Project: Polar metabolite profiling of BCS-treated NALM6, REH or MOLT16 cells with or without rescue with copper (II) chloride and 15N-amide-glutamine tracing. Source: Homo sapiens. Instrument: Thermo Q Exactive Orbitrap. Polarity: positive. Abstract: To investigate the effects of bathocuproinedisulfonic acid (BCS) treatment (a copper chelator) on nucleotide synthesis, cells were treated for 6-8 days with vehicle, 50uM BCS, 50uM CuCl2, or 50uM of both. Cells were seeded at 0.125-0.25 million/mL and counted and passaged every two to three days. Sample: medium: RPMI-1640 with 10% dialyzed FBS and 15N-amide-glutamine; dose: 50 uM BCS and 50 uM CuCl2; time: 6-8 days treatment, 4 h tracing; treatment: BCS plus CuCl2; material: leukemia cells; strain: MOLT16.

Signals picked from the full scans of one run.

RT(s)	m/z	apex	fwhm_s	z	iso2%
449	88.022	1.5e5	123	-	-
450	323.079	1.8e5	25	-	-
450	499.067	1.5e5	12	-	-
452	127.076	8.8e5	15	-	-
452	191.106	7.2e5	13	-	-
452	227.055	7.0e5	25	-	-
452	156.074	7.0e5	13	-	-
452	147.044	5.8e5	15	-	-
452	119.049	5.4e5	15	-	-
452	197.045	4.7e5	25	-	-
452	209.045	3.8e5	25	-	-
452	169.061	3.3e5	26	-	-
452	344.057	3.3e5	32	-	-
452	301.031	2.8e5	21	-	-
452	144.096	2.3e5	16	-	-
452	389.031	2.2e5	23	-	-
452	183.029	2.1e5	21	-	-
452	113.023	2.0e5	34	-	-
452	421.037	1.9e5	7	-	-
452	143.034	1.8e5	26	-	-
452	555.111	1.8e5	15	-	-
452	118.065	1.6e5	16	-	-
452	129.092	1.5e5	10	-	-
452	703.008	1.3e5	16	-	-
453	221.113	5.7e5	38	-	-
453	161.092	5.1e5	6	-	-
453	123.067	4.8e5	57	-	-
453	175.098	4.3e5	15	-	-
453	289.072	4.3e5	26	-	-
453	164.082	3.1e5	15	-	-
453	173.082	3.0e5	16	-	-
453	279.070	2.5e5	31	-	-
453	381.044	2.3e5	16	-	-
453	232.119	2.3e5	23	-	-
453	123.041	2.2e5	60	-	-
453	141.018	2.1e5	25	-	-
453	207.124	2.1e5	20	-	-
453	150.066	1.9e5	88	-	-
453	212.103	1.7e5	28	-	-
453	200.103	1.6e5	20	-	-
453	149.045	1.5e5	18	-	-
453	274.091	1.3e5	32	-	-
453	229.119	1.3e5	16	-	-
453	181.072	1.2e5	18	-	-
453	199.119	1.0e5	18	-	-
455	139.074	8.5e5	6	-	-
455	321.128	8.4e5	13	-	-
455	124.082	7.6e5	12	-	-
455	98.048	4.3e5	18	-	-
455	135.067	3.3e5	87	-	-
455	114.103	3.0e5	4	-	-
455	82.053	2.7e5	18	-	-
455	111.079	2.6e5	22	-	-
455	123.075	2.4e5	25	-	-
455	179.064	2.2e5	410	-	-
455	164.101	2.1e5	9	-	-
455	178.035	1.5e5	35	-	-
455	229.154	1.4e5	13	-	-
455	290.240	1.4e5	35	-	-
455	136.051	1.3e5	18	-	-
455	318.117	1.3e5	10	-	-
455	309.136	1.2e5	18	-	-
456	150.076	2.2e5	25	-	-
456	377.087	1.6e5	10	-	-
456	399.069	1.4e5	9	-	-
456	428.092	1.3e5	10	-	-
456	150.128	1.1e5	26	-	-
458	153.066	4.3e5	18	-	-
458	233.114	2.3e5	25	-	-
458	185.045	1.2e5	16	-	-
458	393.289	1.0e5	10	-	-
459	308.133	9.2e5	22	-	-
459	261.060	4.0e5	37	-	-
459	167.155	3.0e5	13	-	-
459	171.088	2.0e5	129	-	-
459	154.990	1.9e5	45	-	-
459	333.092	1.4e5	9	-	-
459	451.119	1.3e5	19	-	-
459	399.145	1.2e5	18	-	-
459	295.112	9.9e4	16	-	-
461	201.051	4.3e5	19	-	-
461	367.048	3.4e5	26	-	-
461	234.077	1.8e5	91	-	-
461	275.074	1.3e5	38	-	-
461	191.038	1.3e5	29	-	-
461	158.045	9.4e4	18	-	-
462	302.086	2.8e5	31	-	-
462	444.379	1.8e5	47	-	-
462	366.138	1.4e5	21	-	-
462	130.159	1.2e5	15	-	-
464	170.045	1.5e5	21	-	-
464	121.076	1.5e5	45	-	-
464	243.049	1.0e5	22	-	-
465	225.072	8.4e5	37	-	-
465	286.054	3.4e5	15	-	-
465	126.055	2.3e5	43	-	-
465	227.183	1.3e5	15	-	-
465	270.102	1.2e5	16	-	-
465	194.085	1.0e5	19	-	-
467	160.133	3.4e5	23	-	-
467	86.073	1.9e5	15	-	-
468	190.109	6.5e5	92	-	-
468	152.101	3.2e5	78	-	-
468	231.135	2.1e5	78	-	-
468	96.068	1.2e5	28	-	-
468	308.097	1.2e5	28	-	-
470	126.066	7.1e5	102	-	-
470	164.056	6.6e5	40	-	-
470	304.065	6.2e5	40	-	-
470	231.097	5.8e5	38	-	-
470	262.091	5.7e5	31	-	-
470	165.077	5.6e5	132	-	-
470	173.092	5.1e5	29	-	-
470	73.076	4.7e5	19	-	-
470	296.096	4.0e5	22	-	-
470	164.093	3.8e5	76	-	-
470	102.066	3.8e5	15	-	-
470	289.054	3.7e5	26	-	-
470	220.119	3.5e5	21	-	-
470	252.107	2.7e5	56	-	-
470	188.093	2.2e5	50	-	-
470	218.103	2.1e5	40	-	-
470	290.086	2.1e5	34	-	-
470	171.040	2.0e5	57	-	-
470	215.103	1.8e5	43	-	-
470	224.059	1.8e5	19	-	-
470	177.077	1.7e5	25	-	-
470	285.093	1.5e5	48	-	-
470	169.072	1.5e5	70	-	-
470	224.114	1.4e5	7	-	-
470	299.086	1.4e5	22	-	-
470	229.119	1.4e5	29	-	-
470	139.062	1.4e5	32	-	-
470	172.108	1.3e5	16	-	-
470	426.123	1.3e5	22	-	-
470	280.102	1.3e5	18	-	-
470	143.045	1.1e5	12	-	-
470	210.099	1.0e5	18	-	-
470	98.060	1.0e5	9	-	-
471	318.078	5.5e5	21	-	-
471	248.076	5.1e5	44	-	-
471	260.076	4.5e5	48	-	-
471	230.113	4.4e5	16	-	-
471	327.102	4.1e5	32	-	-
471	144.066	3.9e5	50	-	-
471	253.104	3.8e5	45	-	-
471	317.096	3.0e5	25	-	-
471	89.035	3.0e5	22	-	-
471	246.060	2.6e5	25	-	-
471	430.090	2.5e5	29	-	-
471	329.047	2.4e5	16	-	-
471	254.095	2.3e5	51	-	-
471	319.112	2.1e5	25	-	-
471	242.066	2.1e5	40	-	-
471	337.030	1.8e5	42	-	-
471	194.066	1.4e5	12	-	-
471	200.056	1.4e5	31	-	-
471	288.070	1.3e5	22	-	-
471	195.077	1.1e5	7	-	-
471	663.452	9.9e4	18	-	-
472	124.081	4.5e5	29	-	-
472	246.000	4.4e5	32	-	-
472	231.030	3.2e5	34	-	-
472	98.075	2.3e5	18	-	-
472	164.067	1.8e5	60	-	-
472	108.056	1.3e5	44	-	-
472	128.107	1.2e5	35	-	-
472	102.091	1.0e5	21	-	-
474	162.076	7.2e5	56	-	-
474	176.093	5.0e5	72	-	-
474	124.124	3.0e5	12	-	-
474	112.095	2.9e5	19	-	-
474	171.161	1.4e5	51	-	-
474	329.004	1.3e5	44	-	-
474	71.061	1.1e5	15	-	-
475	379.086	1.2e5	16	-	-
475	446.980	9.7e4	9	-	-
477	229.082	8.1e5	15	-	-
477	236.076	6.0e5	19	-	-
477	168.077	3.3e5	40	-	-
477	217.119	2.3e5	92	-	-
477	205.082	2.3e5	46	-	-
477	296.071	1.7e5	22	-	-
477	194.118	1.2e5	19	-	-
477	222.061	1.2e5	21	-	-
478	359.107	4.1e5	22	-	-
478	179.112	1.8e5	69	-	-
478	295.084	1.0e5	24	-	-
480	236.014	5.3e5	32	-	-
480	135.081	2.5e5	13	-	-
480	102.074	1.3e5	35	-	-
480	158.045	9.6e4	13	-	-
481	109.076	5.3e5	71	-	-
481	127.106	4.8e5	72	-	-
481	154.117	3.5e5	56	-	-
481	221.151	1.8e5	22	-	-
481	121.076	1.4e5	6	-	-
483	261.107	3.6e5	13	-	-
483	525.147	2.4e5	9	-	-
483	403.097	2.4e5	38	-	-
